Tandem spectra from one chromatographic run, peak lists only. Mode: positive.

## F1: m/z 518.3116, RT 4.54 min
Mass | 180.9778 | 360.3245 | 376.2891 | 392.2865 | 394.3010 | 435.3455 | 436.3099 | 518.3150
intensity | 3 | 14 | 19 | 6 | 52 | 4 | 100 | 16

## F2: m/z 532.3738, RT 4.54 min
Mass | 195.0358 | 360.3267 | 376.2900 | 394.3018 | 436.3100 | 518.3142 | 518.4355 | 532.3726
intensity | 100 | 14 | 4 | 20 | 29 | 15 | 5 | 3

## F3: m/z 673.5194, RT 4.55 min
Mass | 184.0723 | 195.0355 | 360.3282 | 376.2878 | 394.3028 | 436.3081 | 436.3424 | 518.3180 | 518.4305 | 532.3845 | 673.5286
intensity | 28 | 100 | 8 | 5 | 14 | 20 | 3 | 10 | 3 | 5 | 43

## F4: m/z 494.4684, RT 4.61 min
Mass | 59.0634 | 149.0236 | 167.0336 | 195.0314 | 198.9599 | 217.0173 | 272.9977 | 275.1704 | 276.2247 | 293.1736 | 299.0106 | 314.9760 | 315.0066 | 333.0374 | 335.1915 | 336.1827 | 347.0096 | 359.0231 | 394.3052 | 409.0085 | 419.2121 | 419.2631 | 419.3169 | 419.3503 | 419.3979 | 436.3133 | 441.2664 | 494.4710
intensity | 69 | 39 | 7 | 8 | 8 | 3 | 4 | 19 | 3 | 23 | 3 | 3 | 4 | 6 | 8 | 9 | 3 | 4 | 4 | 5 | 11 | 37 | 87 | 16 | 21 | 36 | 5 | 100

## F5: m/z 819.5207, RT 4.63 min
Mass | 184.0732 | 337.2748 | 361.2744 | 385.2753 | 615.5012 | 647.5073 | 756.5194 | 759.4968 | 801.5122 | 819.5235
intensity | 7 | 50 | 7 | 30 | 4 | 3 | 100 | 5 | 5 | 58

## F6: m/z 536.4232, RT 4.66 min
Mass | 147.1157 | 161.1314 | 243.2113 | 361.2741 | 367.3350 | 369.3524 | 385.2743 | 385.3446 | 536.4259
intensity | 5 | 4 | 3 | 11 | 7 | 100 | 70 | 9 | 6

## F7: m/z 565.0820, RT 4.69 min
Mass | 195.0350 | 217.0171 | 310.9953 | 329.0073 | 371.0528 | 411.0469 | 565.0807
intensity | 28 | 42 | 5 | 12 | 100 | 4 | 6

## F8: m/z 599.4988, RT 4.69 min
Mass | 184.0723 | 195.0339 | 217.0181 | 268.9509 | 310.9950 | 329.0053 | 371.0555 | 565.0641 | 565.0915 | 576.4329 | 594.4506 | 599.5059
intensity | 17 | 18 | 8 | 3 | 12 | 13 | 100 | 4 | 6 | 6 | 76 | 36

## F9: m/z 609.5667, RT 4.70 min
Mass | 59.0627 | 184.0695 | 195.0357 | 217.0162 | 272.2330 | 310.9988 | 329.0064 | 371.0558 | 411.0343 | 411.3875 | 433.3954 | 565.0746 | 576.4413 | 594.4392 | 594.5061 | 599.3638 | 599.4294 | 599.4622 | 599.5001 | 609.5611
intensity | 12 | 12 | 19 | 8 | 18 | 10 | 20 | 100 | 5 | 4 | 4 | 10 | 7 | 81 | 6 | 13 | 21 | 3 | 76 | 25

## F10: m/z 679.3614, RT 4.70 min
Mass | 59.0632 | 223.0521 | 271.2071 | 279.1141 | 335.1740 | 371.0544 | 397.0553 | 427.0075 | 445.0229 | 453.1231 | 509.1862 | 565.2490 | 594.4481 | 594.4753 | 599.5023 | 603.0291 | 609.5640 | 621.0396 | 621.3085 | 621.4861 | 677.2202 | 679.3650
intensity | 13 | 5 | 3 | 4 | 3 | 5 | 2 | 3 | 7 | 5 | 15 | 12 | 6 | 2 | 6 | 4 | 3 | 6 | 49 | 2 | 2 | 100

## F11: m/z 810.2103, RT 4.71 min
Mass | 337.2731 | 457.2310 | 616.1779 | 771.5204 | 788.5403 | 793.5009 | 810.2076
intensity | 20 | 22 | 85 | 4 | 4 | 55 | 100

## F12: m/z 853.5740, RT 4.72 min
Mass | 337.2743 | 616.1761 | 618.1798 | 793.4977 | 795.5129 | 810.2113 | 812.2066 | 812.5507 | 829.5718 | 853.5746
intensity | 4 | 16 | 4 | 4 | 3 | 12 | 7 | 7 | 100 | 20

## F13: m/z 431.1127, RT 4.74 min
Mass | 195.0351 | 201.0437 | 219.0544 | 237.0827 | 337.2738 | 395.0728 | 431.1088
intensity | 66 | 4 | 5 | 100 | 39 | 5 | 4

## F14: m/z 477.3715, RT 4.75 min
Mass | 59.0636 | 195.0359 | 237.0830 | 337.2766 | 431.1180 | 431.3884 | 477.3708
intensity | 12 | 73 | 100 | 25 | 10 | 3 | 8

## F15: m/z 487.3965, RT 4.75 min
Mass | 149.0957 | 151.0751 | 165.0900 | 175.0751 | 175.1102 | 177.0902 | 188.0827 | 189.0905 | 191.1066 | 195.0356 | 203.1064 | 205.1222 | 217.1224 | 219.1378 | 231.1382 | 232.9816 | 237.0833 | 245.1518 | 337.2748 | 409.3502 | 427.0105 | 427.3579 | 445.0237 | 445.3675 | 477.3705
intensity | 3 | 8 | 36 | 7 | 3 | 13 | 3 | 9 | 11 | 5 | 34 | 12 | 9 | 3 | 13 | 3 | 10 | 7 | 5 | 4 | 9 | 100 | 10 | 65 | 3

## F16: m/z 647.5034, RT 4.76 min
Mass | 184.0745 | 195.0344 | 196.0396 | 293.2121 | 312.0016 | 329.0068 | 330.0133 | 371.0541 | 372.0586 | 427.3597 | 445.0258 | 445.3675 | 487.3788 | 566.0833 | 566.3666 | 566.4561 | 606.3325 | 629.4973 | 647.5088
intensity | 4 | 14 | 9 | 4 | 3 | 6 | 3 | 27 | 47 | 30 | 6 | 29 | 39 | 6 | 3 | 100 | 7 | 5 | 36

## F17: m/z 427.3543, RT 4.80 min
Mass | 149.0957 | 163.1113 | 165.0906 | 175.0745 | 177.0909 | 189.0901 | 191.1060 | 195.0349 | 203.1073 | 205.1219 | 217.0173 | 217.1231 | 219.1384 | 231.1371 | 232.9896 | 245.1530 | 268.9999 | 387.2573 | 387.2907 | 399.3280 | 409.3498 | 427.3578
intensity | 3 | 2 | 34 | 2 | 6 | 3 | 5 | 2 | 7 | 7 | 2 | 3 | 2 | 4 | 2 | 3 | 2 | 2 | 54 | 2 | 4 | 100

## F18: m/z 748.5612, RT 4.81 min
Mass | 165.0916 | 177.0902 | 184.0728 | 191.1064 | 203.1053 | 205.1225 | 364.2624 | 384.2641 | 385.2746 | 387.2883 | 427.3011 | 427.3579 | 445.0203 | 565.4285 | 607.5145 | 689.4127 | 730.5301 | 746.1983
intensity | 10 | 3 | 93 | 5 | 3 | 3 | 5 | 3 | 14 | 8 | 7 | 100 | 3 | 5 | 7 | 4 | 6 | 3

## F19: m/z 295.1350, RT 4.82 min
Mass | 116.9679 | 134.9781 | 195.0357 | 237.0828
intensity | 13 | 3 | 92 | 100

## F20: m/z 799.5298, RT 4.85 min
Mass | 184.0728 | 185.0766 | 217.0173 | 411.0471 | 587.0535 | 605.0762 | 615.4970 | 780.5527 | 781.0814 | 781.5596
intensity | 44 | 4 | 18 | 30 | 11 | 11 | 3 | 100 | 4 | 76

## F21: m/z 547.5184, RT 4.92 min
Mass | 191.1082 | 210.1846 | 227.2148 | 342.9150 | 415.2108 | 415.2313 | 415.3578 | 427.0096 | 445.0212 | 487.0249 | 494.2123 | 494.3357 | 494.4152 | 494.4666 | 494.4776 | 530.4962 | 547.5205
intensity | 5 | 51 | 16 | 5 | 7 | 4 | 100 | 13 | 7 | 6 | 5 | 3 | 4 | 5 | 12 | 14 | 91

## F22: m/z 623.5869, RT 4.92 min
Mass | 59.0625 | 210.1842 | 227.2105 | 228.1969 | 269.0036 | 286.2472 | 337.2753 | 339.2908 | 391.2881 | 415.3602 | 427.0121 | 445.0216 | 464.3118 | 487.0406 | 494.4703 | 530.4907 | 547.2880 | 547.3281 | 547.3871 | 547.4769 | 547.5200 | 563.3768 | 621.6159 | 623.5840
intensity | 15 | 20 | 8 | 2 | 2 | 24 | 5 | 11 | 2 | 16 | 3 | 6 | 2 | 2 | 5 | 8 | 2 | 3 | 3 | 5 | 51 | 3 | 3 | 100

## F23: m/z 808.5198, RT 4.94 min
Mass | 184.0728 | 337.2740 | 614.1806 | 623.5035 | 752.5239 | 790.5573 | 808.5210
intensity | 17 | 5 | 25 | 64 | 100 | 9 | 66

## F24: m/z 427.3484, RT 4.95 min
Mass | 146.8710 | 149.0948 | 149.1328 | 151.0717 | 163.0759 | 165.0909 | 177.0877 | 191.1036 | 201.1286 | 203.1043 | 232.9895 | 269.0042 | 279.1912 | 287.0213 | 289.2121 | 293.2060 | 307.2375 | 311.0142 | 321.2453 | 373.3210 | 391.3208 | 405.3362 | 410.3236 | 413.2727 | 423.2751 | 423.3332 | 423.3485 | 423.4188
intensity | 10 | 10 | 16 | 32 | 12 | 72 | 36 | 13 | 15 | 24 | 11 | 46 | 28 | 32 | 22 | 19 | 20 | 61 | 22 | 22 | 17 | 11 | 15 | 30 | 12 | 19 | 100 | 15

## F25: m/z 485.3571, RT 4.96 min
Mass | 150.0904 | 165.0911 | 177.0922 | 179.1109 | 193.0863 | 269.0026 | 289.2169 | 289.2950 | 307.3058 | 311.0120 | 385.3536 | 389.3110 | 391.3231 | 399.3489 | 403.3588 | 413.2641 | 417.3740 | 417.3977 | 423.1937 | 423.3463 | 427.3575 | 427.3861 | 445.0209 | 445.3321 | 445.3685
intensity | 3 | 8 | 4 | 4 | 3 | 3 | 4 | 13 | 9 | 8 | 3 | 3 | 3 | 5 | 7 | 7 | 17 | 11 | 4 | 20 | 21 | 5 | 6 | 6 | 100

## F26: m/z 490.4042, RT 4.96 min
Mass | 165.0903 | 195.0372 | 385.3457 | 403.3595 | 417.3748 | 423.3689 | 427.3550 | 445.0305 | 445.3688 | 467.3395 | 485.0669 | 485.3615 | 485.4057 | 490.4062
intensity | 5 | 5 | 4 | 11 | 7 | 9 | 18 | 4 | 100 | 4 | 5 | 53 | 8 | 5

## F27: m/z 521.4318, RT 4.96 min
Mass | 59.0624 | 146.8741 | 291.2018 | 307.2931 | 307.3042 | 385.3439 | 399.3514 | 399.3733 | 413.2863 | 417.3585 | 417.3755 | 417.3964 | 423.3492 | 427.0125 | 427.3216 | 427.3608 | 445.0060 | 445.3370 | 445.3690 | 467.3554 | 483.8279 | 485.3613 | 490.2704 | 490.4087 | 490.4390 | 521.4377
intensity | 86 | 5 | 7 | 8 | 5 | 6 | 4 | 6 | 8 | 10 | 13 | 31 | 8 | 6 | 6 | 33 | 17 | 4 | 100 | 6 | 6 | 95 | 9 | 9 | 13 | 75

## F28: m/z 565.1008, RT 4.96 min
Mass | 195.0348 | 310.9967 | 329.0072 | 371.0543 | 445.3659 | 485.3626 | 521.4335
intensity | 27 | 5 | 11 | 100 | 6 | 6 | 6

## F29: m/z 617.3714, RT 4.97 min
Mass | 195.0354 | 268.9522 | 310.9984 | 329.0068 | 353.0396 | 371.0536 | 445.3687 | 485.3645 | 521.4427 | 558.1668 | 565.0856 | 617.3692
intensity | 25 | 3 | 5 | 17 | 4 | 100 | 7 | 5 | 7 | 6 | 11 | 5

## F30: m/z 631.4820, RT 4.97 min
Mass | 195.0352 | 310.9944 | 329.0100 | 353.0436 | 371.0548 | 445.3752 | 485.3594 | 499.1540 | 521.4402 | 558.1347 | 558.1719 | 565.0959 | 617.1811 | 617.3758 | 617.4368 | 631.4747
intensity | 15 | 5 | 16 | 6 | 98 | 5 | 4 | 4 | 4 | 5 | 9 | 9 | 100 | 13 | 3 | 13

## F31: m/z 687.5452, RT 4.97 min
Mass | 184.0733 | 195.0349 | 329.0075 | 371.0542 | 485.3644 | 558.1649 | 565.0838 | 617.1863 | 617.3882 | 631.1694 | 631.3464 | 631.4255 | 631.4765 | 631.4970 | 687.5364
intensity | 7 | 10 | 14 | 100 | 7 | 14 | 3 | 85 | 10 | 7 | 12 | 9 | 6 | 16 | 10

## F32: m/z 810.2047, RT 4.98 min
Mass | 184.0728 | 616.1781 | 774.5687 | 806.5686 | 810.2078
intensity | 5 | 80 | 44 | 25 | 100

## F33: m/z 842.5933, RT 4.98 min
Mass | 184.0727 | 557.1656 | 616.1789 | 774.5676 | 806.5367 | 806.5726 | 810.2102 | 842.5917
intensity | 5 | 3 | 100 | 20 | 4 | 7 | 73 | 31

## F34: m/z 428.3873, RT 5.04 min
Mass | 59.0635 | 164.1064 | 188.1031 | 202.1239 | 203.1252 | 425.2671 | 425.3412 | 425.3747 | 425.4140 | 428.3891
intensity | 3 | 4 | 2 | 2 | 3 | 11 | 58 | 3 | 4 | 100

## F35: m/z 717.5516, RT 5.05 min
Mass | 184.0727 | 425.3376 | 425.3788 | 428.3876 | 443.3881 | 460.4150 | 715.2845 | 717.5533
intensity | 44 | 3 | 4 | 10 | 5 | 34 | 1 | 100

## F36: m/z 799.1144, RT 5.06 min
Mass | 184.0719 | 217.0170 | 411.0471 | 460.4153 | 587.0560 | 605.0751 | 717.5546 | 781.0829 | 799.1080
intensity | 24 | 35 | 55 | 9 | 24 | 20 | 100 | 10 | 10

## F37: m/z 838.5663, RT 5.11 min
Mass | 184.0727 | 339.2905 | 385.2743 | 649.5227 | 778.5402 | 803.5266 | 821.5349 | 838.5631
intensity | 9 | 45 | 26 | 5 | 100 | 9 | 10 | 37

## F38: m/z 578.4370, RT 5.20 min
Mass | 59.0637 | 337.2747 | 339.2897 | 575.5051 | 578.4352
intensity | 19 | 7 | 12 | 100 | 91

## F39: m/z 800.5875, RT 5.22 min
Mass | 184.0729 | 185.0762 | 337.2740 | 339.2901 | 457.2394 | 459.2440 | 578.4332 | 601.5178 | 608.4725 | 617.4544 | 623.4984 | 634.4850 | 641.5119 | 741.4487 | 755.5236 | 772.5258 | 773.5341 | 782.5598 | 790.4979 | 790.5503 | 795.3998 | 795.5154 | 795.6187 | 798.0515
intensity | 61 | 4 | 29 | 42 | 13 | 13 | 3 | 3 | 10 | 28 | 4 | 12 | 6 | 35 | 9 | 3 | 19 | 11 | 3 | 41 | 3 | 100 | 3 | 3

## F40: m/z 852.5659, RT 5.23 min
Mass | 184.0728 | 575.5040 | 616.1774 | 784.5883 | 800.5276 | 800.5785 | 802.5409 | 831.5023 | 831.5878 | 835.5353 | 852.5565
intensity | 13 | 100 | 4 | 5 | 11 | 15 | 41 | 10 | 26 | 15 | 80

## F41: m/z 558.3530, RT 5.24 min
Mass | 147.1151 | 161.1323 | 175.1504 | 190.0134 | 215.1812 | 257.2343 | 259.2474 | 287.2754 | 369.3524
intensity | 6 | 7 | 6 | 21 | 5 | 5 | 4 | 3 | 100

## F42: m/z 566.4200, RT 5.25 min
Mass | 190.0149 | 195.0347 | 196.0381 | 311.0009 | 311.9951 | 329.0093 | 330.0143 | 369.3523 | 371.0529 | 372.0579 | 425.3994 | 437.9717 | 548.4124 | 558.3030 | 558.3603 | 566.4171
intensity | 12 | 23 | 8 | 3 | 4 | 10 | 4 | 47 | 36 | 63 | 25 | 3 | 14 | 5 | 100 | 35

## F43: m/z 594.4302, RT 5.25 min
Mass | 59.0630 | 184.0731 | 195.0351 | 196.0400 | 268.9503 | 310.9978 | 329.0033 | 330.0096 | 369.3549 | 371.0206 | 371.0576 | 372.0253 | 372.0581 | 394.4061 | 425.3650 | 425.4003 | 548.3829 | 548.4084 | 558.1151 | 558.3610 | 558.4434 | 566.0834 | 566.3708 | 566.4221 | 566.5156 | 594.4358
intensity | 37 | 4 | 28 | 13 | 8 | 4 | 5 | 10 | 32 | 5 | 51 | 3 | 100 | 13 | 3 | 56 | 5 | 6 | 3 | 85 | 5 | 11 | 7 | 92 | 4 | 95

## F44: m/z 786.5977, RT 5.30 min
Mass | 184.0727 | 313.2753 | 599.5050 | 600.5099 | 601.5128 | 728.5251 | 768.5604 | 784.5173 | 786.5903
intensity | 19 | 11 | 100 | 7 | 41 | 28 | 7 | 66 | 89

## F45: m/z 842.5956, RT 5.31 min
Mass | 184.0730 | 599.5065 | 600.5097 | 601.5134 | 632.1743 | 728.5217 | 768.5510 | 784.5178 | 784.5767 | 786.4818 | 786.5220 | 786.5537 | 786.6040 | 808.5880 | 824.5844 | 826.2018 | 826.5913 | 842.5912
intensity | 22 | 5 | 3 | 11 | 6 | 8 | 4 | 4 | 9 | 3 | 5 | 4 | 14 | 27 | 3 | 5 | 72 | 100

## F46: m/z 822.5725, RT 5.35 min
Mass | 184.0728 | 637.5170 | 641.5160 | 701.5646 | 723.5383 | 735.4319 | 759.5732 | 782.5682 | 822.5602
intensity | 17 | 13 | 8 | 3 | 3 | 4 | 9 | 89 | 100

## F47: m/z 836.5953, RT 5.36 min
Mass | 184.0729 | 576.5068 | 649.5214 | 650.5237 | 651.5327 | 778.5413 | 822.5624 | 834.5281
intensity | 16 | 6 | 52 | 4 | 28 | 100 | 7 | 47

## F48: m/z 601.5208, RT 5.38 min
Mass | 575.5049 | 576.5075 | 601.5195
intensity | 62 | 81 | 100

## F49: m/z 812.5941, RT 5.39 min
Mass | 184.0725 | 339.2891 | 616.1790 | 618.1799 | 625.5206 | 626.5223 | 627.5269 | 754.5389 | 810.2033 | 810.5344
intensity | 12 | 6 | 42 | 6 | 100 | 6 | 29 | 75 | 21 | 38

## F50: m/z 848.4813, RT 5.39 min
Mass | 184.0731 | 616.1818 | 618.1851 | 625.5150 | 626.5235 | 627.5265 | 754.5396 | 761.4455 | 810.2104 | 810.5292 | 812.2115 | 812.5341 | 830.5786 | 848.4842
intensity | 16 | 13 | 9 | 43 | 8 | 42 | 100 | 10 | 7 | 19 | 9 | 58 | 3 | 12

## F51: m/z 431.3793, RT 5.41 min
Mass | 137.0960 | 149.0956 | 151.0750 | 163.1112 | 164.1150 | 165.0544 | 165.0903 | 166.0939 | 167.0691 | 167.0957 | 175.1114 | 177.0903 | 179.1053 | 187.1119 | 189.0903 | 191.1067 | 195.0350 | 203.1062 | 205.1224 | 207.1013 | 219.1364 | 237.0831 | 401.3412 | 403.3533 | 411.3643 | 413.3413 | 413.3661 | 429.3737
intensity | 6 | 11 | 11 | 18 | 6 | 5 | 89 | 26 | 46 | 10 | 9 | 18 | 5 | 6 | 5 | 19 | 30 | 7 | 15 | 9 | 7 | 47 | 7 | 9 | 6 | 9 | 6 | 100

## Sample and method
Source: Rattus norvegicus
Preparation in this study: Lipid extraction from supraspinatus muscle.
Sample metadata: setting: right shoulder; health: rotator cuff tear; material: supraspinatus muscle; time: 30 days after surgery
Project: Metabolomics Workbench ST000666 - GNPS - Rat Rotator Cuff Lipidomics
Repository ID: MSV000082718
